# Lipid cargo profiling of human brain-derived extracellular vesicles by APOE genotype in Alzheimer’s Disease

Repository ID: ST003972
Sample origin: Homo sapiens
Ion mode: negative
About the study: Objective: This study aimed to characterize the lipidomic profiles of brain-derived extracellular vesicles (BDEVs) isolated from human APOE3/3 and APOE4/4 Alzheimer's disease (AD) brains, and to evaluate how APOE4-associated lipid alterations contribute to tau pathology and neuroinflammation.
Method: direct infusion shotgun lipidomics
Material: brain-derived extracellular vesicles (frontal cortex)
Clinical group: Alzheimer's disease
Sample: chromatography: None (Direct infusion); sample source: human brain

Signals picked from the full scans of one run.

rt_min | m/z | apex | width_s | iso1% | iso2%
2.49 | 744.955 | 3.2e4 | 5 | - | -
2.50 | 710.447 | 6.3e4 | 3 | - | -
2.50 | 658.572 | 5.5e4 | 3 | - | -
2.53 | 640.347 | 2.1e5 | 4 | 36 | -
2.53 | 818.582 | 1.7e5 | 2 | - | -
2.53 | 842.593 | 1.6e5 | 3 | - | -
2.53 | 580.326 | 1.4e5 | 5 | - | -
2.53 | 727.509 | 1.3e5 | 3 | - | -
2.53 | 780.517 | 8.2e4 | 5 | - | -
2.53 | 803.582 | 7.3e4 | 7 | - | -
2.53 | 911.566 | 7.2e4 | 7 | - | -
2.53 | 909.931 | 7.1e4 | 13 | - | -
2.53 | 700.602 | 6.7e4 | 4 | - | -
2.53 | 788.583 | 6.5e4 | 3 | - | -
2.53 | 916.619 | 6.3e4 | 2 | - | -
2.53 | 614.529 | 6.2e4 | 3 | - | -
2.53 | 821.858 | 5.9e4 | 18 | - | -
2.53 | 850.667 | 5.9e4 | 8 | - | -
2.53 | 787.856 | 5.8e4 | 13 | - | -
2.53 | 627.532 | 5.6e4 | 19 | - | -
2.53 | 830.593 | 5.5e4 | 4 | - | -
2.53 | 660.955 | 5.5e4 | 14 | - | -
2.53 | 959.425 | 5.3e4 | 10 | - | -
2.53 | 900.526 | 5.2e4 | 4 | - | -
2.53 | 902.936 | 4.8e4 | 3 | - | -
2.54 | 643.448 | 8.3e4 | 4 | - | -
2.54 | 806.532 | 7.7e4 | 4 | - | -
2.54 | 694.475 | 6.0e4 | 3 | - | -
2.54 | 617.948 | 5.5e4 | 13 | - | -
2.54 | 891.925 | 4.0e4 | 4 | - | -
2.62 | 694.957 | 4.0e4 | 5 | - | -
2.62 | 588.956 | 3.1e4 | 7 | - | -
2.63 | 781.537 | 4.6e4 | 7 | - | -
2.63 | 739.004 | 3.3e4 | 3 | - | -
2.63 | 876.937 | 1.3e5 | 5 | - | -
2.64 | 861.662 | 2.1e5 | 5 | - | -
2.64 | 754.540 | 2.1e5 | 3 | - | -
2.64 | 674.485 | 1.9e5 | 5 | - | -
2.64 | 787.570 | 1.8e5 | 3 | - | -
2.64 | 810.566 | 1.5e5 | 4 | - | -
2.64 | 915.644 | 1.4e5 | 2 | - | -
2.64 | 826.561 | 1.3e5 | 4 | - | -
2.64 | 875.613 | 1.3e5 | 2 | - | -
2.64 | 822.527 | 1.1e5 | 3 | - | -
2.64 | 880.611 | 1.1e5 | 5 | - | -
2.64 | 630.208 | 1.1e5 | 9 | - | -
2.64 | 919.676 | 9.9e4 | 6 | - | -
2.64 | 889.582 | 9.9e4 | 4 | - | -
2.64 | 698.604 | 9.6e4 | 5 | - | -
2.64 | 603.477 | 9.4e4 | 5 | - | -
2.64 | 901.547 | 9.2e4 | 4 | - | -
2.64 | 714.501 | 8.3e4 | 5 | - | -
2.64 | 769.572 | 7.8e4 | 2 | - | -
2.64 | 882.514 | 7.7e4 | 4 | - | -
2.64 | 667.945 | 7.7e4 | 13 | - | -
2.64 | 890.602 | 7.5e4 | 4 | - | -
2.64 | 624.954 | 7.2e4 | 12 | - | -
2.64 | 898.510 | 7.1e4 | 7 | - | -
2.64 | 880.499 | 6.6e4 | 17 | - | -
2.64 | 843.632 | 6.5e4 | 7 | - | -
2.64 | 856.536 | 6.2e4 | 5 | - | -
2.64 | 833.649 | 6.2e4 | 5 | - | -
2.64 | 700.602 | 6.0e4 | 9 | - | -
2.64 | 570.879 | 6.0e4 | 7 | - | -
2.64 | 698.623 | 6.0e4 | 5 | - | -
2.64 | 890.687 | 5.9e4 | 5 | - | -
2.64 | 940.831 | 5.9e4 | 14 | - | -
2.64 | 739.510 | 5.8e4 | 7 | - | -
2.64 | 876.432 | 5.8e4 | 6 | - | -
2.64 | 752.501 | 5.6e4 | 18 | - | -
2.64 | 959.424 | 5.6e4 | 4 | - | -
2.64 | 835.647 | 5.5e4 | 8 | - | -
2.64 | 632.492 | 5.4e4 | 12 | - | -
2.65 | 695.415 | 8.4e4 | 3 | - | -
2.65 | 743.442 | 6.5e4 | 16 | - | -
2.65 | 726.441 | 6.1e4 | 5 | - | -
2.67 | 804.516 | 5.9e4 | 5 | - | -
2.68 | 846.622 | 7.3e4 | 13 | - | -
2.68 | 876.652 | 6.2e4 | 5 | - | -
2.68 | 710.447 | 5.7e4 | 9 | - | -
2.68 | 614.529 | 4.4e4 | 5 | - | -
2.70 | 776.558 | 2.2e5 | 3 | 50 | -
2.70 | 713.495 | 1.3e5 | 6 | - | -
2.70 | 743.543 | 1.3e5 | 7 | - | -
2.70 | 593.452 | 4.3e4 | 4 | - | -
2.71 | 825.549 | 1.9e5 | 4 | - | -
2.71 | 780.569 | 1.9e5 | 3 | - | -
2.71 | 685.610 | 1.9e5 | 3 | - | -
2.71 | 850.648 | 1.8e5 | 5 | - | -
2.71 | 716.525 | 1.8e5 | 3 | - | -
2.71 | 867.596 | 1.7e5 | 3 | - | -
2.71 | 674.486 | 1.7e5 | 3 | - | -
2.71 | 851.640 | 1.6e5 | 4 | - | -
2.71 | 913.583 | 1.6e5 | 6 | - | -
2.71 | 818.583 | 1.6e5 | 8 | - | -
2.71 | 772.552 | 1.5e5 | 4 | - | -
2.71 | 727.005 | 1.5e5 | 2 | - | -
2.71 | 619.417 | 1.5e5 | 8 | 43 | -
2.71 | 738.504 | 1.5e5 | 4 | - | -
2.71 | 812.582 | 1.4e5 | 4 | 67 | -
